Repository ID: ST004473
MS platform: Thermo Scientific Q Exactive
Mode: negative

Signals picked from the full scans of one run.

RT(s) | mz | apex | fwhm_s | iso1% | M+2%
140 | 255.631 | 5.8e5 | 5 | - | -
140 | 275.046 | 5.5e5 | 4 | - | -
140 | 465.322 | 5.4e5 | 5 | - | -
140 | 415.271 | 5.3e5 | 2 | - | -
140 | 239.201 | 5.3e5 | 5 | - | -
140 | 187.098 | 5.2e5 | 4 | - | -
140 | 345.119 | 5.2e5 | 7 | - | -
140 | 251.201 | 5.2e5 | 3 | - | -
140 | 275.202 | 5.1e5 | 4 | - | -
140 | 525.489 | 5.0e5 | 2 | - | -
140 | 915.599 | 4.4e5 | 5 | - | -
140 | 429.177 | 4.4e5 | 3 | - | -
140 | 457.281 | 4.3e5 | 2 | - | -
140 | 381.156 | 4.0e5 | 3 | - | -
140 | 312.263 | 1.6e6 | 5 | - | -
140 | 309.171 | 1.3e6 | 7 | - | -
140 | 413.328 | 1.1e6 | 6 | - | -
140 | 919.562 | 6.4e5 | 4 | - | -
140 | 495.333 | 6.0e5 | 6 | - | -
140 | 271.256 | 4.7e5 | 2 | - | -
140 | 345.244 | 3.7e5 | 2 | - | -
140 | 201.150 | 1.4e6 | 4 | - | -
140 | 411.312 | 1.1e6 | 9 | - | -
140 | 355.322 | 7.0e5 | 3 | - | -
140 | 183.066 | 5.4e5 | 6 | - | -
140 | 225.062 | 3.6e5 | 1 | - | -
140 | 280.138 | 3.4e5 | 3 | - | -
140 | 427.344 | 1.2e6 | 7 | - | -
140 | 293.139 | 7.0e5 | 5 | - | -
140 | 513.344 | 3.7e5 | 2 | - | -
140 | 407.281 | 3.4e5 | 3 | - | -
140 | 280.388 | 3.4e5 | 2 | - | -
140 | 487.255 | 3.2e5 | 3 | - | -
141 | 441.359 | 7.7e5 | 5 | - | -
141 | 259.155 | 7.3e5 | 5 | - | -
141 | 299.222 | 6.7e5 | 12 | - | -
141 | 437.291 | 6.0e5 | 6 | - | -
141 | 279.079 | 5.3e5 | 2 | - | -
141 | 281.093 | 5.1e5 | 2 | - | -
141 | 207.139 | 4.3e5 | 3 | - | -
141 | 289.093 | 4.2e5 | 9 | - | -
141 | 539.359 | 4.2e5 | 3 | - | -
141 | 434.240 | 3.6e5 | 3 | - | -
141 | 369.119 | 3.1e5 | 5 | - | -
141 | 231.087 | 1.6e6 | 9 | - | -
141 | 395.244 | 1.3e6 | 16 | - | -
141 | 337.239 | 1.2e6 | 5 | - | -
141 | 425.291 | 1.2e6 | 14 | - | -
141 | 341.306 | 9.1e5 | 5 | - | -
141 | 395.281 | 8.6e5 | 8 | - | -
141 | 423.276 | 7.3e5 | 6 | - | -
141 | 249.150 | 5.7e5 | 4 | - | -
141 | 891.530 | 5.7e5 | 5 | - | -
141 | 277.182 | 5.6e5 | 5 | - | -
141 | 443.192 | 4.8e5 | 3 | - | -
141 | 273.207 | 4.7e5 | 5 | - | -
141 | 146.966 | 4.2e5 | 4 | - | -
141 | 157.087 | 3.4e5 | 7 | - | -
141 | 397.151 | 3.3e5 | 3 | - | -
141 | 411.166 | 3.1e5 | 2 | - | -
141 | 255.388 | 1.3e6 | 3 | - | -
141 | 166.051 | 7.1e5 | 5 | - | -
142 | 223.171 | 9.7e5 | 5 | - | -
142 | 344.231 | 6.8e5 | 5 | - | -
142 | 265.108 | 4.6e5 | 5 | - | -
142 | 314.206 | 3.8e5 | 7 | - | -
142 | 351.182 | 3.5e5 | 2 | - | -
142 | 193.123 | 3.4e5 | 4 | - | -
142 | 215.093 | 3.3e5 | 2 | - | -
142 | 257.213 | 3.0e5 | 3 | - | -
142 | 211.061 | 1.6e6 | 5 | - | -
142 | 369.265 | 1.5e6 | 13 | 28 | -
142 | 371.281 | 1.5e6 | 6 | - | -
142 | 381.265 | 1.2e6 | 7 | 27 | -
142 | 255.080 | 9.3e5 | 2 | - | -
142 | 341.170 | 8.3e5 | 5 | 53 | -
142 | 245.140 | 8.3e5 | 6 | - | -
142 | 354.273 | 7.8e5 | 5 | - | -
142 | 398.300 | 4.9e5 | 6 | - | -
142 | 365.234 | 4.7e5 | 7 | - | -
142 | 112.986 | 4.6e5 | 9 | - | -
142 | 225.186 | 4.4e5 | 4 | - | -
142 | 258.154 | 4.3e5 | 4 | - | -
142 | 407.317 | 4.2e5 | 2 | - | -
142 | 446.276 | 4.0e5 | 3 | - | -
142 | 300.117 | 3.2e5 | 4 | - | -
142 | 323.223 | 1.6e6 | 6 | 26 | -
142 | 255.358 | 9.3e5 | 2 | - | -
142 | 283.413 | 8.1e5 | 6 | - | -
142 | 697.319 | 7.5e5 | 7 | - | -
142 | 195.139 | 5.5e5 | 7 | - | -
142 | 307.119 | 4.4e5 | 8 | - | -
142 | 443.265 | 3.6e5 | 3 | - | -
142 | 697.291 | 2.8e5 | 3 | - | -
143 | 253.123 | 9.6e5 | 5 | - | -
143 | 179.012 | 5.5e5 | 7 | - | -
143 | 241.057 | 9.6e5 | 7 | - | -
143 | 155.035 | 4.1e5 | 6 | - | -
143 | 309.098 | 3.6e5 | 5 | - | -
143 | 342.200 | 3.3e5 | 3 | - | -
143 | 315.195 | 2.9e5 | 2 | - | -
143 | 244.138 | 1.6e6 | 5 | - | -
143 | 295.228 | 1.6e6 | 10 | - | -
143 | 221.082 | 1.3e6 | 5 | - | -
143 | 313.275 | 1.1e6 | 5 | - | -
143 | 302.169 | 3.5e5 | 2 | - | -
143 | 317.212 | 5.7e5 | 6 | - | -
143 | 521.385 | 4.5e5 | 6 | - | -
144 | 242.122 | 1.0e6 | 5 | - | -
144 | 425.364 | 6.6e5 | 6 | - | -
144 | 327.155 | 5.2e5 | 5 | - | -
144 | 293.212 | 5.2e5 | 6 | - | -
144 | 197.155 | 5.0e5 | 5 | - | -
144 | 359.223 | 3.9e5 | 3 | - | -
144 | 319.228 | 1.2e6 | 8 | - | -
144 | 244.101 | 4.7e5 | 4 | - | -
144 | 411.348 | 1.5e6 | 7 | 34 | -
144 | 309.207 | 5.4e5 | 7 | - | -
144 | 461.364 | 4.0e5 | 6 | - | -
145 | 539.431 | 3.1e5 | 2 | - | -
145 | 429.323 | 2.6e5 | 2 | - | -
145 | 225.062 | 5.7e5 | 7 | - | -
145 | 127.077 | 3.6e5 | 4 | - | -
145 | 300.154 | 3.2e5 | 3 | - | -
145 | 320.231 | 3.0e5 | 2 | - | -
145 | 233.155 | 1.4e6 | 7 | - | -
145 | 923.505 | 7.6e5 | 5 | 54 | -
145 | 274.101 | 7.1e5 | 9 | - | -
145 | 499.364 | 3.9e5 | 7 | - | -
145 | 279.124 | 3.8e5 | 4 | - | -
145 | 395.171 | 2.7e5 | 2 | - | -
145 | 122.033 | 2.7e5 | 2 | - | -
146 | 257.176 | 1.5e6 | 6 | - | -
146 | 295.192 | 1.3e6 | 9 | - | -
146 | 149.010 | 8.3e5 | 7 | - | -
146 | 166.040 | 8.1e5 | 6 | - | -
146 | 352.125 | 5.5e5 | 4 | - | -
146 | 335.152 | 4.8e5 | 6 | - | -
146 | 316.185 | 3.9e5 | 6 | - | -
146 | 121.031 | 2.9e5 | 2 | - | -
146 | 381.156 | 2.4e5 | 2 | - | -
146 | 267.197 | 5.4e5 | 7 | - | -
146 | 281.213 | 3.1e5 | 3 | - | -
146 | 386.300 | 4.9e5 | 6 | - | -
146 | 400.315 | 3.4e5 | 3 | - | -
146 | 511.400 | 3.3e5 | 3 | - | -
146 | 169.123 | 2.7e5 | 2 | - | -
147 | 115.921 | 3.5e5 | 4 | - | -
147 | 265.181 | 7.5e5 | 4 | - | -
147 | 297.048 | 6.4e5 | 10 | - | -
147 | 213.041 | 4.6e5 | 6 | - | -
147 | 253.181 | 1.4e6 | 7 | - | -
147 | 353.233 | 9.9e5 | 12 | - | -
147 | 497.385 | 8.1e5 | 9 | - | -
147 | 208.062 | 5.8e5 | 4 | - | -
147 | 336.131 | 4.7e5 | 1 | - | -
148 | 314.078 | 1.6e6 | 5 | - | -
148 | 91.022 | 9.5e5 | 5 | - | -
148 | 285.244 | 8.5e5 | 5 | - | -
148 | 167.038 | 5.2e5 | 6 | - | -
148 | 343.170 | 4.7e5 | 2 | - | -
148 | 98.949 | 3.1e5 | 3 | - | -
148 | 399.312 | 1.3e6 | 7 | - | -
148 | 231.124 | 1.2e6 | 4 | - | -
148 | 242.176 | 8.5e5 | 5 | - | -
148 | 323.186 | 7.7e5 | 9 | - | -
148 | 217.072 | 7.6e5 | 6 | - | -
148 | 411.203 | 4.9e5 | 8 | - | -
148 | 397.260 | 1.2e6 | 17 | - | -
148 | 613.506 | 9.1e5 | 3 | - | -
148 | 330.237 | 5.4e5 | 4 | - | -
148 | 339.218 | 1.5e6 | 12 | - | -
148 | 194.906 | 6.4e5 | 2 | - | -
149 | 399.275 | 1.6e6 | 12 | - | -
149 | 209.155 | 1.3e6 | 5 | - | -
149 | 315.076 | 1.2e6 | 5 | - | -
149 | 441.323 | 1.1e6 | 16 | - | -
149 | 483.333 | 9.9e5 | 8 | - | -
149 | 370.305 | 9.5e5 | 6 | - | -
149 | 221.155 | 6.9e5 | 6 | - | -
149 | 511.364 | 6.0e5 | 6 | - | -
149 | 511.328 | 5.2e5 | 7 | - | -
149 | 203.056 | 5.0e5 | 3 | - | -
149 | 351.182 | 4.6e5 | 4 | - | -
149 | 641.573 | 1.6e6 | 5 | 39 | -
149 | 383.317 | 1.6e6 | 5 | - | -
149 | 274.138 | 1.4e6 | 6 | - | -
149 | 469.317 | 1.1e6 | 9 | - | -
149 | 133.992 | 9.5e5 | 12 | - | -
149 | 217.108 | 6.1e5 | 4 | - | -
149 | 541.374 | 5.7e5 | 5 | - | -
149 | 155.108 | 5.5e5 | 6 | - | -
149 | 215.056 | 1.2e6 | 17 | - | -
149 | 479.374 | 1.0e6 | 5 | - | -
149 | 485.312 | 9.3e5 | 9 | - | -
149 | 225.150 | 7.8e5 | 8 | - | -
149 | 457.317 | 7.7e5 | 8 | - | -
149 | 384.248 | 6.3e5 | 5 | - | -
149 | 481.317 | 5.9e5 | 4 | - | -
149 | 270.618 | 4.4e5 | 4 | - | -
150 | 471.333 | 9.0e5 | 7 | - | -
150 | 515.432 | 9.4e5 | 4 | - | -
150 | 439.270 | 8.0e5 | 8 | - | -
150 | 136.991 | 7.5e5 | 7 | - | -
150 | 270.179 | 6.9e5 | 2 | - | -
150 | 461.291 | 5.4e5 | 2 | - | -
150 | 455.302 | 1.2e6 | 8 | - | -
150 | 246.992 | 1.0e6 | 7 | - | -
150 | 469.280 | 1.0e6 | 7 | - | -
150 | 457.227 | 9.2e5 | 4 | - | -
150 | 497.312 | 8.9e5 | 9 | - | -
150 | 510.253 | 7.3e5 | 4 | - | -
150 | 511.254 | 6.9e5 | 8 | - | -
150 | 527.359 | 6.5e5 | 5 | - | -
150 | 315.218 | 6.4e5 | 5 | - | -
150 | 462.242 | 5.9e5 | 2 | - | -
150 | 485.349 | 5.9e5 | 2 | - | -
151 | 441.286 | 1.6e6 | 9 | - | -
151 | 471.297 | 1.2e6 | 8 | - | -
151 | 372.248 | 1.2e6 | 7 | - | -
151 | 455.266 | 1.1e6 | 12 | - | -
151 | 411.240 | 1.0e6 | 18 | - | -
151 | 585.510 | 1.0e6 | 9 | 53 | -
151 | 499.254 | 1.0e6 | 13 | - | -
151 | 337.166 | 9.1e5 | 13 | - | -
151 | 179.038 | 9.1e5 | 24 | - | -
151 | 497.277 | 8.8e5 | 9 | - | -
151 | 535.276 | 8.2e5 | 5 | - | -
151 | 497.349 | 8.2e5 | 7 | - | -
151 | 335.223 | 8.1e5 | 5 | - | -
151 | 513.234 | 6.9e5 | 5 | - | -
151 | 427.161 | 6.7e5 | 3 | - | -
151 | 339.109 | 6.2e5 | 2 | - | -
151 | 401.292 | 1.5e6 | 9 | - | -
151 | 509.288 | 1.3e6 | 4 | - | -
151 | 240.059 | 1.3e6 | 7 | - | -
151 | 126.905 | 1.1e6 | 13 | - | -
151 | 267.160 | 8.2e5 | 10 | - | -
151 | 453.286 | 7.9e5 | 10 | - | -
151 | 510.290 | 7.5e5 | 3 | - | -
151 | 385.260 | 1.5e6 | 15 | - | -
151 | 339.200 | 1.2e6 | 6 | - | -
151 | 499.327 | 9.9e5 | 7 | - | -
151 | 297.153 | 8.8e5 | 6 | - | -
151 | 365.197 | 8.6e5 | 5 | - | -
151 | 487.401 | 8.4e5 | 3 | - | -
151 | 353.125 | 7.5e5 | 13 | - | -
151 | 541.338 | 6.4e5 | 6 | - | -
151 | 167.071 | 6.3e5 | 2 | - | -
151 | 199.061 | 5.9e5 | 13 | - | -
151 | 429.323 | 5.7e5 | 2 | - | -
151 | 101.024 | 5.0e5 | 12 | - | -
151 | 417.646 | 1.5e6 | 7 | - | -
151 | 299.078 | 1.4e6 | 5 | - | -
151 | 387.275 | 8.9e5 | 8 | - | -
151 | 515.322 | 6.3e5 | 5 | - | -
152 | 498.290 | 1.5e6 | 4 | - | -
152 | 412.197 | 1.5e6 | 6 | - | -
152 | 519.282 | 1.1e6 | 8 | - | -
152 | 300.117 | 1.1e6 | 6 | - | -
152 | 421.225 | 8.9e5 | 5 | - | -
152 | 337.130 | 7.8e5 | 3 | - | -
152 | 485.203 | 7.3e5 | 4 | - | -
152 | 484.276 | 6.8e5 | 2 | - | -
152 | 573.292 | 6.0e5 | 4 | - | -
152 | 213.113 | 5.6e5 | 2 | - | -
152 | 575.308 | 4.8e5 | 4 | - | -
152 | 369.229 | 1.3e6 | 14 | - | -
152 | 496.273 | 1.1e6 | 4 | - | -
152 | 245.067 | 1.1e6 | 16 | - | -
152 | 669.164 | 1.1e6 | 5 | - | -
152 | 295.155 | 9.3e5 | 12 | - | -
152 | 353.198 | 9.3e5 | 18 | - | -
152 | 336.160 | 8.1e5 | 7 | - | -
152 | 527.287 | 8.0e5 | 6 | - | -
152 | 159.103 | 7.2e5 | 5 | - | -
152 | 400.242 | 6.6e5 | 5 | - | -
152 | 397.223 | 1.6e6 | 11 | - | -
152 | 189.004 | 1.5e6 | 6 | - | -
152 | 117.019 | 1.5e6 | 5 | - | -
152 | 311.114 | 1.5e6 | 14 | - | -
152 | 265.148 | 1.3e6 | 5 | - | -
152 | 415.271 | 1.3e6 | 11 | - | -
152 | 485.239 | 1.2e6 | 14 | - | -
152 | 367.140 | 1.2e6 | 11 | - | -
152 | 485.276 | 1.2e6 | 12 | - | -
152 | 367.177 | 1.0e6 | 13 | - | -
152 | 381.229 | 9.6e5 | 13 | - | -
152 | 557.443 | 9.5e5 | 4 | - | -
152 | 315.218 | 9.0e5 | 2 | - | -
152 | 425.254 | 8.2e5 | 12 | - | -
152 | 437.290 | 7.8e5 | 5 | - | -
152 | 389.883 | 7.7e5 | 4 | - | -
152 | 543.318 | 6.0e5 | 7 | - | -
152 | 467.229 | 5.9e5 | 3 | - | -
153 | 325.130 | 1.6e6 | 12 | - | -
153 | 441.249 | 1.6e6 | 10 | - | -
153 | 413.255 | 1.5e6 | 12 | - | -
153 | 415.307 | 1.4e6 | 7 | - | -
153 | 455.230 | 1.3e6 | 11 | - | -
153 | 341.125 | 1.3e6 | 26 | - | -
153 | 531.275 | 9.8e5 | 4 | - | -
153 | 411.313 | 9.4e5 | 6 | - | -
153 | 453.249 | 9.2e5 | 9 | - | -
153 | 174.049 | 8.4e5 | 9 | - | -
153 | 289.093 | 8.1e5 | 15 | - | -
153 | 511.305 | 7.4e5 | 2 | - | -
153 | 527.323 | 7.3e5 | 7 | - | -
153 | 527.250 | 7.0e5 | 7 | - | -
153 | 100.737 | 6.0e5 | 4 | - | -
153 | 695.566 | 1.5e6 | 5 | 46 | -
153 | 517.266 | 1.3e6 | 13 | - | -
153 | 333.091 | 1.2e6 | 5 | - | -
153 | 427.307 | 1.1e6 | 18 | - | -
153 | 367.212 | 1.1e6 | 12 | - | -
153 | 469.245 | 1.1e6 | 12 | - | -
153 | 483.296 | 1.0e6 | 8 | - | -
153 | 284.122 | 9.9e5 | 8 | - | -
153 | 501.308 | 9.3e5 | 11 | - | -
153 | 425.219 | 9.2e5 | 13 | - | -
153 | 483.224 | 8.9e5 | 11 | - | -
153 | 411.275 | 8.8e5 | 17 | - | -
153 | 115.921 | 8.4e5 | 8 | - | -
153 | 313.094 | 8.3e5 | 14 | - | -
153 | 257.240 | 8.0e5 | 5 | - | -
153 | 431.264 | 7.9e5 | 8 | - | -
153 | 395.172 | 7.7e5 | 12 | - | -
153 | 372.276 | 7.6e5 | 5 | - | -
153 | 223.134 | 6.9e5 | 2 | - | -
153 | 423.203 | 6.9e5 | 3 | - | -
153 | 161.009 | 6.2e5 | 4 | - | -
153 | 541.265 | 5.4e5 | 4 | - | -
153 | 349.203 | 5.2e5 | 3 | - | -
153 | 489.235 | 1.4e6 | 13 | - | -
153 | 667.533 | 1.4e6 | 5 | - | -
153 | 351.219 | 1.3e6 | 11 | - | -
153 | 390.588 | 7.7e5 | 5 | - | -
153 | 531.245 | 6.8e5 | 3 | - | -
153 | 82.954 | 6.3e5 | 6 | - | -
153 | 343.104 | 5.9e5 | 2 | - | -
153 | 447.260 | 5.9e5 | 4 | - | -
154 | 443.265 | 1.6e6 | 11 | - | -
154 | 432.304 | 1.6e6 | 5 | - | -
154 | 457.209 | 1.5e6 | 13 | - | -
154 | 430.217 | 8.3e5 | 10 | - | -
154 | 571.313 | 6.3e5 | 5 | - | -
154 | 386.227 | 6.1e5 | 2 | - | -
154 | 264.130 | 6.0e5 | 2 | - | -
154 | 499.293 | 1.5e6 | 9 | - | -
154 | 429.195 | 1.4e6 | 8 | - | -
154 | 243.197 | 8.8e5 | 4 | - | -
154 | 323.114 | 8.0e5 | 5 | - | -
154 | 443.301 | 7.8e5 | 11 | - | -
154 | 453.213 | 7.7e5 | 7 | - | -
154 | 277.108 | 6.0e5 | 4 | - | -
154 | 471.223 | 1.5e6 | 14 | - | -
154 | 441.213 | 1.4e6 | 12 | - | -
154 | 311.187 | 1.2e6 | 13 | - | -
154 | 571.458 | 8.7e5 | 4 | - | -
154 | 503.286 | 8.3e5 | 12 | - | -
154 | 513.307 | 8.0e5 | 12 | - | -
154 | 400.205 | 7.7e5 | 6 | - | -
154 | 418.051 | 7.3e5 | 4 | - | -
155 | 445.209 | 1.6e6 | 13 | - | -
155 | 501.270 | 1.4e6 | 11 | - | -
155 | 315.254 | 1.3e6 | 7 | - | -
155 | 309.102 | 1.2e6 | 5 | - | -
155 | 416.201 | 1.2e6 | 9 | - | -
155 | 461.204 | 9.9e5 | 14 | - | -
155 | 515.250 | 9.7e5 | 14 | - | -
155 | 501.235 | 9.0e5 | 13 | - | -
155 | 517.302 | 8.6e5 | 12 | - | -
155 | 395.208 | 7.8e5 | 10 | - | -
155 | 487.292 | 7.5e5 | 14 | - | -
155 | 397.151 | 6.8e5 | 7 | - | -
155 | 388.703 | 6.8e5 | 2 | - | -
155 | 497.239 | 6.7e5 | 8 | - | -
155 | 557.297 | 5.7e5 | 4 | - | -
155 | 325.166 | 1.5e6 | 16 | - | -
155 | 229.072 | 1.4e6 | 13 | - | -
155 | 445.281 | 9.7e5 | 12 | - | -
155 | 403.161 | 9.3e5 | 11 | - | -
155 | 427.162 | 9.1e5 | 5 | - | -
155 | 345.119 | 8.8e5 | 15 | - | -
155 | 547.276 | 8.6e5 | 10 | - | -
155 | 344.180 | 8.2e5 | 12 | - | -
155 | 231.992 | 6.9e5 | 6 | - | -
155 | 469.209 | 1.0e6 | 11 | - | -
155 | 411.166 | 9.3e5 | 13 | - | -
155 | 223.134 | 7.9e5 | 3 | - | -
155 | 256.164 | 7.3e5 | 3 | - | -
155 | 381.157 | 6.8e5 | 7 | - | -
155 | 344.253 | 6.0e5 | 3 | - | -
155 | 383.172 | 1.6e6 | 14 | - | -
155 | 279.124 | 1.5e6 | 8 | - | -
155 | 123.045 | 1.2e6 | 12 | - | -
155 | 390.186 | 1.2e6 | 6 | - | -
155 | 227.202 | 8.2e5 | 9 | - | -
155 | 215.129 | 7.5e5 | 5 | - | -
155 | 227.056 | 5.7e5 | 2 | - | -
